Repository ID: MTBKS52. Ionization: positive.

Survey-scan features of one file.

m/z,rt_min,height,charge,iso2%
115.966,6.49,1.6e1,-,-
186.960,6.49,5.4e1,-,-
112.018,6.49,3.5e1,-,-
169.981,6.50,2.1e1,-,-
117.966,6.50,9.1e0,-,-
806.362,6.52,1.2e1,-,-
846.133,6.52,1.0e1,3,-
149.953,6.52,8.1e0,-,-
187.969,6.53,9.9e0,-,-
870.146,6.54,1.5e1,-,-
115.963,6.55,1.4e1,-,-
111.519,6.55,1.0e1,-,-
114.974,6.56,1.1e1,-,-
110.021,6.57,3.2e1,-,-
139.986,6.57,1.6e1,-,-
158.006,6.57,1.5e1,-,-
805.334,6.57,1.1e1,-,-
729.375,6.58,1.9e1,-,-
549.317,6.59,5.6e1,-,-
567.320,6.59,3.5e1,-,-
800.318,6.60,2.9e1,-,-
764.413,6.60,1.5e1,-,-
102.094,6.60,9.1e0,-,-
638.237,6.60,8.1e0,-,-
111.527,6.60,9.0e0,-,-
316.255,6.61,9.1e0,-,-
145.933,6.62,1.8e1,-,-
186.963,6.63,5.1e1,-,-
801.294,6.63,2.6e1,-,-
154.992,6.63,1.9e1,-,-
158.003,6.63,1.6e1,-,-
112.021,6.64,3.0e1,-,-
112.962,6.64,1.7e1,-,-
156.971,6.72,1.2e1,-,-
839.306,6.73,1.1e1,-,-
169.984,6.74,2.1e1,-,-
115.966,6.74,1.8e1,-,-
803.267,6.74,1.6e1,-,-
186.960,6.79,5.7e1,-,-
111.986,6.79,2.6e1,-,-
356.096,6.79,7.2e0,-,-
100.510,6.81,2.0e1,-,-
100.012,6.81,7.1e0,-,-
159.968,6.82,1.9e1,-,-
303.894,6.82,9.1e0,-,-
285.175,6.82,1.8e1,-,-
140.991,6.83,1.0e1,-,-
171.998,6.84,1.4e1,-,-
241.886,6.85,1.4e1,-,-
131.975,6.85,7.1e0,-,-
258.892,6.91,1.3e1,-,-
182.989,6.93,1.5e1,-,-
199.989,6.94,8.1e0,-,-
616.294,6.95,1.4e1,-,-
149.954,6.95,7.2e0,-,-
622.167,6.95,7.1e0,-,-
652.225,6.96,2.4e1,-,-
182.983,6.96,1.9e1,-,-
126.963,6.96,1.0e1,-,-
113.017,6.96,8.1e0,-,-
110.021,6.97,2.8e1,-,-
631.156,6.97,2.1e1,-,-
115.966,6.97,2.0e1,-,-
100.510,6.97,1.6e1,-,-
241.890,6.97,1.4e1,-,-
557.171,6.98,5.2e1,1,-
616.309,6.98,1.5e1,-,-
111.524,6.98,1.2e1,-,-
600.318,6.99,3.0e1,-,-
563.299,6.99,1.7e1,-,-
114.973,7.00,1.4e1,-,-
110.019,7.02,1.8e1,-,-
499.157,7.02,7.1e0,-,-
130.019,7.03,8.1e0,-,-
186.961,7.04,5.7e1,-,-
714.076,7.04,4.4e1,-,-
330.070,7.04,3.3e1,-,-
601.330,7.04,2.4e1,-,-
428.032,7.04,1.1e1,-,-
169.980,7.05,2.3e1,-,-
159.973,7.05,1.5e1,-,-
333.093,7.07,3.7e1,-,-
154.996,7.07,2.4e1,-,-
158.007,7.07,1.5e1,-,-
111.524,7.07,8.1e0,-,-
143.961,7.08,1.0e1,-,-
111.982,7.09,2.4e1,-,-
387.162,7.10,4.3e1,-,-
301.074,7.11,2.9e1,-,-
908.295,7.12,1.8e1,-,-
1039.602,7.12,1.6e1,-,-
311.228,7.13,5.5e1,-,-
708.382,7.13,5.4e1,-,-
709.388,7.13,5.0e1,-,-
177.128,7.13,4.6e1,-,-
621.448,7.13,3.8e1,-,-
695.407,7.13,2.7e1,-,-
239.186,7.13,2.2e1,-,-
366.150,7.13,1.7e1,-,-
268.068,7.13,1.1e1,-,-
